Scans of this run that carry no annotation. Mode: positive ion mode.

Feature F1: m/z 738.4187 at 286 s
mass/charge	relative abundance
60.0816	0.02
86.0970	0.10
104.1074	0.04
125.0000	0.04
184.0735	1.00
738.4189	0.28

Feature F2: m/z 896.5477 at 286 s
mass/charge	relative abundance
86.0970	0.10
104.1072	0.02
124.9999	0.05
184.0734	1.00
185.0768	0.03
878.5435	0.02
896.5519	0.31

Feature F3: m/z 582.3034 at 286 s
mass/charge	relative abundance
86.0971	0.13
125.0002	0.04
184.0735	1.00
582.3011	0.48

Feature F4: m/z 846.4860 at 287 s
mass/charge	relative abundance
71.0201	0.03
71.0235	0.21
86.0970	0.11
104.1078	0.02
125.0002	0.03
184.0734	1.00
723.8214	0.02
785.0844	0.02
846.4906	0.27

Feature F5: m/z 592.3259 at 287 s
mass/charge	relative abundance
85.0581	0.02
86.0974	0.15
125.0003	0.04
140.0937	0.02
161.1803	0.02
176.9373	0.02
184.0735	1.00
233.2664	0.03
546.1171	0.03
592.3275	0.34

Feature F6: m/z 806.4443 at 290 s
mass/charge	relative abundance
60.0817	0.03
86.0971	0.16
125.0001	0.02
184.0734	1.00
723.8005	0.02
802.8756	0.02
806.4518	0.22

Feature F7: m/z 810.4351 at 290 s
mass/charge	relative abundance
86.0971	0.11
104.1079	0.02
125.0003	0.04
184.0734	1.00

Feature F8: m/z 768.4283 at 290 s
mass/charge	relative abundance
60.0816	0.02
86.0970	0.12
125.0004	0.07
184.0733	1.00
185.0770	0.02

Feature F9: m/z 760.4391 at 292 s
mass/charge	relative abundance
60.0816	0.02
86.0971	0.13
104.1075	0.02
125.0000	0.05
184.0733	1.00
185.0768	0.14
743.4268	0.05

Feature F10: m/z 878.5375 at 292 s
mass/charge	relative abundance
86.0970	0.11
104.1071	0.02
124.9999	0.04
184.0733	1.00
860.5311	0.04
878.5384	0.34

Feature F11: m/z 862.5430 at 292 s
mass/charge	relative abundance
86.0970	0.11
125.0007	0.04
184.0733	1.00
844.5322	0.03
862.5439	0.34

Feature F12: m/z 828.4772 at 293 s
mass/charge	relative abundance
71.8929	0.03
86.0972	0.14
104.1072	0.03
184.0732	1.00
185.0772	0.06
291.0867	0.03
314.0116	0.02
386.2839	0.03
559.3416	0.03
644.3821	0.03
654.4559	0.03
723.7678	0.04
784.8334	0.03
812.4769	0.03

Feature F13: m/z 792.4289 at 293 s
mass/charge	relative abundance
60.0816	0.03
86.0970	0.10
104.1074	0.02
124.9999	0.03
184.0733	1.00
792.4291	0.24

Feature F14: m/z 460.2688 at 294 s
mass/charge	relative abundance
69.0342	0.05
107.0860	0.03
111.0443	0.02
119.0858	1.00
129.0546	0.04
133.0653	0.02
135.0805	0.28
184.0731	0.08
281.1386	0.06
415.2115	0.58
460.2689	0.64

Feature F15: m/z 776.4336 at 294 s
mass/charge	relative abundance
60.0816	0.03
86.0970	0.11
124.9998	0.05
184.0733	1.00
758.4218	0.04
776.4351	0.25

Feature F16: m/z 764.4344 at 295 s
mass/charge	relative abundance
60.0815	0.03
86.0970	0.10
104.1071	0.03
125.0001	0.05
184.0734	1.00
185.0772	0.04
764.4349	0.20

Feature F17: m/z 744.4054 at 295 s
mass/charge	relative abundance
71.0684	0.16
86.0970	0.15
125.0001	0.05
146.9820	0.07
184.0733	1.00
185.0776	0.05
473.2516	0.02
561.3323	0.03
723.5045	0.02
744.4106	0.47

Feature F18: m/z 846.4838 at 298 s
mass/charge	relative abundance
60.0817	0.02
86.0970	0.13
125.0003	0.03
184.0734	1.00
723.7996	0.03
831.9399	0.02
846.4946	0.26

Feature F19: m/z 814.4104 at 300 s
mass/charge	relative abundance
59.0050	0.04
86.0972	0.17
125.0005	0.05
158.0513	0.05
184.0736	1.00
197.0614	0.05
231.0967	0.04
249.9689	0.04
278.7440	0.04
522.7416	0.04
814.4028	0.28

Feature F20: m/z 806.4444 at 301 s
mass/charge	relative abundance
71.0921	0.20
86.0971	0.15
104.1077	0.02
125.0001	0.04
184.0733	1.00
541.8374	0.02
551.4446	0.02
723.5961	0.03
806.4459	0.19

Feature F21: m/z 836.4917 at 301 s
mass/charge	relative abundance
71.0448	0.32
86.0972	0.14
104.1072	0.03
184.0733	1.00
338.6831	0.03
836.4997	0.25

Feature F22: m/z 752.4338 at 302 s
mass/charge	relative abundance
60.0816	0.04
86.0971	0.11
125.0003	0.04
184.0734	1.00
752.4360	0.20

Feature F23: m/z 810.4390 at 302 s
mass/charge	relative abundance
60.0816	0.02
86.0971	0.11
104.1072	0.02
184.0734	1.00
810.4470	0.22

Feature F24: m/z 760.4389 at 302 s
mass/charge	relative abundance
86.0970	0.19
125.0002	0.07
146.9815	0.02
184.0733	1.00
185.0773	0.11
490.2519	0.02
723.8381	0.03
743.4290	0.06

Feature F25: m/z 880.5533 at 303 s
mass/charge	relative abundance
86.0970	0.11
125.0001	0.04
184.0734	1.00
185.0767	0.02
862.5438	0.04
880.5535	0.31

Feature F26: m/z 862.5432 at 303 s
mass/charge	relative abundance
60.0817	0.02
86.0971	0.11
125.0008	0.04
184.0734	1.00
185.0781	0.03
844.5370	0.04
862.5430	0.33

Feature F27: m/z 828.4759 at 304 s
mass/charge	relative abundance
57.9658	0.02
86.0971	0.15
156.0107	0.02
175.8136	0.03
184.0733	1.00
185.0767	0.06
223.2642	0.03
224.9508	0.02
723.6657	0.03

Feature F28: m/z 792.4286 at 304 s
mass/charge	relative abundance
86.0971	0.12
104.1075	0.03
125.0000	0.05
184.0734	1.00
792.4296	0.26

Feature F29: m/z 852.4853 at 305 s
mass/charge	relative abundance
86.0971	0.10
124.9999	0.04
144.1569	0.02
184.0733	1.00
338.9398	0.02
389.6836	0.02
720.8444	0.02
852.4880	0.28

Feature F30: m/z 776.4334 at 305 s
mass/charge	relative abundance
60.0816	0.02
86.0971	0.12
125.0001	0.04
184.0734	1.00
758.4294	0.03
776.4346	0.23

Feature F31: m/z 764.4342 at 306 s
mass/charge	relative abundance
71.0660	0.03
71.0703	0.06
86.0970	0.11
125.0002	0.04
184.0733	1.00
746.4161	0.03
764.4375	0.19

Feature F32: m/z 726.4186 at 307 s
mass/charge	relative abundance
71.0513	0.07
71.0556	0.03
86.0970	0.11
125.0003	0.05
184.0734	1.00
185.0768	0.03
543.3285	0.04
726.4163	0.35

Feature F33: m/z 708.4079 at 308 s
mass/charge	relative abundance
53.9839	0.05
86.0974	0.07
87.9184	0.05
184.0734	1.00
185.0780	0.07
436.3434	0.06
446.0579	0.07
610.6586	0.07
677.7979	0.08
708.4077	0.28

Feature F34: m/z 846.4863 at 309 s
mass/charge	relative abundance
60.0819	0.02
86.0971	0.11
104.1074	0.03
184.0734	1.00
628.3088	0.02
846.4980	0.27

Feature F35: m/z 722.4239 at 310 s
mass/charge	relative abundance
60.0817	0.02
86.0970	0.10
104.1074	0.02
125.0000	0.04
184.0735	1.00
722.4236	0.30

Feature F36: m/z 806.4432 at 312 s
mass/charge	relative abundance
71.0870	0.08
71.0914	0.12
86.0969	0.11
125.0001	0.03
184.0734	1.00
723.5903	0.02
806.4508	0.19

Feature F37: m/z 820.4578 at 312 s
mass/charge	relative abundance
86.0971	0.14
103.0076	0.02
104.1072	0.05
144.1664	0.03
184.0734	1.00
223.9200	0.03
428.2909	0.03
455.1837	0.03
456.2351	0.03
723.8532	0.04

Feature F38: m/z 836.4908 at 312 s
mass/charge	relative abundance
86.0972	0.13
104.1076	0.03
125.0003	0.03
146.9883	0.02
184.0735	1.00
296.7014	0.03
311.9748	0.02
342.1232	0.03
489.5804	0.02
663.9210	0.03
689.4473	0.03
836.4955	0.17

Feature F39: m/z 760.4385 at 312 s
mass/charge	relative abundance
86.0970	0.16
125.0005	0.05
184.0734	1.00
185.0771	0.15
490.2509	0.03
723.8605	0.02
743.4341	0.02

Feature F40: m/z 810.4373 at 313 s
mass/charge	relative abundance
86.0971	0.11
104.1076	0.05
125.0004	0.03
184.0734	1.00
810.4439	0.17

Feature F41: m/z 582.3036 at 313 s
mass/charge	relative abundance
86.0971	0.11
125.0001	0.05
184.0733	1.00
582.3019	0.47

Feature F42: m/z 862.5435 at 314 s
mass/charge	relative abundance
60.0818	0.02
86.0970	0.10
104.1079	0.03
124.9999	0.05
184.0734	1.00
185.0775	0.02
844.5287	0.04
862.5436	0.32

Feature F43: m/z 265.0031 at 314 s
mass/charge	relative abundance
71.0415	0.02
71.0450	0.16
122.0712	0.02
196.9663	0.07
223.9769	0.02
237.9928	0.02
241.9878	0.11
256.0031	1.00
265.0036	0.61

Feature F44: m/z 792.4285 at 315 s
mass/charge	relative abundance
60.0816	0.02
86.0971	0.11
104.1075	0.03
124.9999	0.05
184.0734	1.00
792.4294	0.25

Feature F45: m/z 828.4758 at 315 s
mass/charge	relative abundance
86.0971	0.13
104.1078	0.03
125.0004	0.04
184.0734	1.00
828.4813	0.27

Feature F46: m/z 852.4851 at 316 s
mass/charge	relative abundance
86.0971	0.10
184.0735	1.00
216.2332	0.02
621.2502	0.02
723.8356	0.04
765.1703	0.03
852.4926	0.30

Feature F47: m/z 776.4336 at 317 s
mass/charge	relative abundance
60.0817	0.02
86.0970	0.12
125.0001	0.04
184.0734	1.00
758.4261	0.03
776.4357	0.25

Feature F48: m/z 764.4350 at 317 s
mass/charge	relative abundance
71.0673	0.08
86.0971	0.12
125.0001	0.04
184.0734	1.00
185.0778	0.03
764.4368	0.21

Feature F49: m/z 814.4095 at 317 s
mass/charge	relative abundance
71.0595	0.21
71.0639	0.39
86.0972	0.33
125.0005	0.04
143.8426	0.04
146.9821	0.06
184.0731	1.00
187.1449	0.05
308.8644	0.04
543.2536	0.05
723.5816	0.09
724.1841	0.05
790.3195	0.05
814.4024	0.29

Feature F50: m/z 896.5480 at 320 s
mass/charge	relative abundance
86.0971	0.11
104.1075	0.03
125.0001	0.04
184.0734	1.00
185.0774	0.02
878.5344	0.03
896.5510	0.32

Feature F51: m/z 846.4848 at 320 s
mass/charge	relative abundance
86.0974	0.11
104.1080	0.02
125.0006	0.02
184.0735	1.00
185.0774	0.02
723.6583	0.03

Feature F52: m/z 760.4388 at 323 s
mass/charge	relative abundance
60.0817	0.02
86.0970	0.16
125.0002	0.03
184.0734	1.00
185.0770	0.17
490.2500	0.02
723.8018	0.03
743.4312	0.06

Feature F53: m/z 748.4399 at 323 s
mass/charge	relative abundance
60.0817	0.03
71.1058	0.07
86.0971	0.11
104.1075	0.03
125.0002	0.04
184.0734	1.00
730.4287	0.04
748.4379	0.26

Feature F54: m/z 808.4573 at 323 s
mass/charge	relative abundance
60.0816	0.02
86.0969	0.14
184.0734	1.00
185.0767	0.03

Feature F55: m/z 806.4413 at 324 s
mass/charge	relative abundance
86.0970	0.12
125.0005	0.03
184.0733	1.00
723.7885	0.04
780.6472	0.02
806.4476	0.25

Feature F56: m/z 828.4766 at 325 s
mass/charge	relative abundance
86.0972	0.20
104.1072	0.03
124.9994	0.03
131.1205	0.03
182.1214	0.04
184.0736	1.00
185.0759	0.05
242.8171	0.04
250.3167	0.04
312.0777	0.03
390.9814	0.03
674.5302	0.04
723.8003	0.05

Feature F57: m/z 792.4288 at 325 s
mass/charge	relative abundance
60.0816	0.03
86.0971	0.10
104.1072	0.02
124.9999	0.04
184.0734	1.00
792.4307	0.22

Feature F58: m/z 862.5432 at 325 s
mass/charge	relative abundance
60.0817	0.02
86.0971	0.13
104.1079	0.02
125.0002	0.04
184.0734	1.00
844.5411	0.04
862.5433	0.32

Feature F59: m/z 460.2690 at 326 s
mass/charge	relative abundance
69.0343	0.04
107.0859	0.04
111.0443	0.02
119.0858	1.00
129.0544	0.03
135.0805	0.28
147.0653	0.02
184.0732	0.03
281.1382	0.05
415.2115	0.54
460.2692	0.64

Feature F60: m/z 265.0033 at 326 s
mass/charge	relative abundance
196.9660	0.07
223.9779	0.05
237.9923	0.04
241.9876	0.13
256.0030	1.00
265.0037	0.61

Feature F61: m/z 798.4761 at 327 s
mass/charge	relative abundance
71.0895	0.05
71.0939	0.06
86.0971	0.11
125.0002	0.04
184.0733	1.00
798.4784	0.24

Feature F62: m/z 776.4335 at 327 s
mass/charge	relative abundance
60.0816	0.02
86.0970	0.10
104.1072	0.02
124.9999	0.04
184.0733	1.00
185.0767	0.02
758.4217	0.03
776.4343	0.20

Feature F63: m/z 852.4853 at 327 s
mass/charge	relative abundance
62.0657	0.03
86.0972	0.07
91.8655	0.03
145.9084	0.03
184.0734	1.00
403.4581	0.03
405.8150	0.03
613.1660	0.04
723.7731	0.05
751.7781	0.03
852.4938	0.24

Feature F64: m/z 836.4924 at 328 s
mass/charge	relative abundance
70.9796	0.39
86.0971	0.10
115.9447	0.02
184.0734	1.00
190.2044	0.02
222.0409	0.03
249.9651	0.02
408.9871	0.03
836.4888	0.25

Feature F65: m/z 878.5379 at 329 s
mass/charge	relative abundance
86.0970	0.11
104.1071	0.02
125.0000	0.05
184.0734	1.00
185.0770	0.02
860.5260	0.03
878.5388	0.29

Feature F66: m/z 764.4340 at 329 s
mass/charge	relative abundance
60.0817	0.03
86.0971	0.11
104.1076	0.03
125.0000	0.03
184.0734	1.00
764.4387	0.23

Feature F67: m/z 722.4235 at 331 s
mass/charge	relative abundance
60.0816	0.02
86.0970	0.11
104.1074	0.02
125.0000	0.04
184.0734	1.00
722.4232	0.34

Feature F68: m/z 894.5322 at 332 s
mass/charge	relative abundance
86.0971	0.11
104.1071	0.02
125.0000	0.05
184.0734	1.00
876.5314	0.03
894.5373	0.30

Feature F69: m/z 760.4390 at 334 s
mass/charge	relative abundance
86.0973	0.13
125.0001	0.05
184.0734	1.00
185.0767	0.13
723.7545	0.02
743.4297	0.07

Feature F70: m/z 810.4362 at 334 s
mass/charge	relative abundance
71.0171	0.08
71.0214	0.14
86.0970	0.14
125.0002	0.03
184.0734	1.00
185.0768	0.03
262.1356	0.02
494.1268	0.02

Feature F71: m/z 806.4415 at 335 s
mass/charge	relative abundance
86.0971	0.10
104.1073	0.02
184.0734	1.00
188.9430	0.02
723.8080	0.02
806.4517	0.19

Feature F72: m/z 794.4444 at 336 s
mass/charge	relative abundance
86.0970	0.11
104.1076	0.03
125.0004	0.04
184.0733	1.00
185.0780	0.02
776.4329	0.03
794.4437	0.22

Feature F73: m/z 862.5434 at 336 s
mass/charge	relative abundance
60.0818	0.03
86.0971	0.12
104.1079	0.02
125.0007	0.04
184.0734	1.00
844.5328	0.03
862.5438	0.36

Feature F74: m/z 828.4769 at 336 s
mass/charge	relative abundance
86.0970	0.14
104.1077	0.04
125.0002	0.04
184.0733	1.00
277.1545	0.04
810.4649	0.04
828.4783	0.29

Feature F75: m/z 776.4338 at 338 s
mass/charge	relative abundance
60.0817	0.02
86.0970	0.12
125.0001	0.06
184.0733	1.00
185.0767	0.02
758.4231	0.03
776.4333	0.24

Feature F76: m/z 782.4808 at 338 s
mass/charge	relative abundance
86.0970	0.11
125.0004	0.04
184.0734	1.00
782.4830	0.27

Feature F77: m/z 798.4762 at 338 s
mass/charge	relative abundance
86.0971	0.12
125.0001	0.02
184.0734	1.00
723.9440	0.04
798.4776	0.21

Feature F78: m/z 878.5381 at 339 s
mass/charge	relative abundance
86.0970	0.11
104.1075	0.02
125.0002	0.05
184.0734	1.00
860.5292	0.04
878.5387	0.34

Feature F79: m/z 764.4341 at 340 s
mass/charge	relative abundance
86.0971	0.12
104.1078	0.02
125.0002	0.05
184.0734	1.00
764.4391	0.20

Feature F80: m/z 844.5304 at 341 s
mass/charge	relative abundance
86.0969	0.15
125.0002	0.04
138.0314	0.02
184.0734	1.00
329.3047	0.02
826.5020	0.03
844.5345	0.17

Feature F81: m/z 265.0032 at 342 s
mass/charge	relative abundance
125.1244	0.06
157.2020	0.06
189.8394	0.07
227.7518	0.06
241.9872	0.07
256.0029	1.00
265.0034	0.75

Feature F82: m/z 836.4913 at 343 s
mass/charge	relative abundance
84.0587	0.02
86.0973	0.12
122.8682	0.02
161.0592	0.03
184.0735	1.00
185.0757	0.02
201.2085	0.02
295.7993	0.02
323.2498	0.02
571.7188	0.02
723.8121	0.04
836.4905	0.24

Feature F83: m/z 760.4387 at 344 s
mass/charge	relative abundance
86.0970	0.11
125.0003	0.05
184.0733	1.00
185.0767	0.11
743.4288	0.06

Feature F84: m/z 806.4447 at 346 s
mass/charge	relative abundance
71.9832	0.09
86.0974	0.11
125.0004	0.06
184.0733	1.00
723.9192	0.02
806.4396	0.17

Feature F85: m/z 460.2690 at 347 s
mass/charge	relative abundance
69.0343	0.04
107.0858	0.04
119.0857	1.00
129.0546	0.03
133.0648	0.04
135.0804	0.28
184.0732	0.05
281.1379	0.07
415.2112	0.55
460.2689	0.63

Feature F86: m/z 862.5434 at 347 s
mass/charge	relative abundance
86.0970	0.11
124.9998	0.05
184.0733	1.00
844.5389	0.05
862.5433	0.34

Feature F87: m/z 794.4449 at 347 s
mass/charge	relative abundance
60.0817	0.02
86.0970	0.11
104.1075	0.03
125.0001	0.04
184.0733	1.00
776.4315	0.04
794.4462	0.21

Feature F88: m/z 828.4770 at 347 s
mass/charge	relative abundance
86.0971	0.13
125.0004	0.02
184.0734	1.00
794.4664	0.02
810.4630	0.05
828.4781	0.30

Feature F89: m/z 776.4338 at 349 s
mass/charge	relative abundance
60.0816	0.03
86.0970	0.14
124.9997	0.05
184.0733	1.00
758.4235	0.03
776.4339	0.27

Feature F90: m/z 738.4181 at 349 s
mass/charge	relative abundance
86.0973	0.05
184.0734	1.00
593.3835	0.05
738.4198	0.24

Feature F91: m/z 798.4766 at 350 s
mass/charge	relative abundance
86.0968	0.13
125.0002	0.03
184.0733	1.00
450.2467	0.02
723.6456	0.02
798.4836	0.24

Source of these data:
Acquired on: Q Exactive
Study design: LC-MS/MS data from mouse whole brain lipid extracts and lipid standard mixes were acquired to support FDR-controlled metabolite annotation for imaging mass spectrometry. The runs differ mainly in collision energy and sample type (brain extract vs standard mix).
Material: lipid standard mix
Run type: standard
Method: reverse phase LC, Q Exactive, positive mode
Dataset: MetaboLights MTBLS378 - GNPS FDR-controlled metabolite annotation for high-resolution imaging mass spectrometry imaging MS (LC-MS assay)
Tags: GNPS Metabolomics MetaboLights
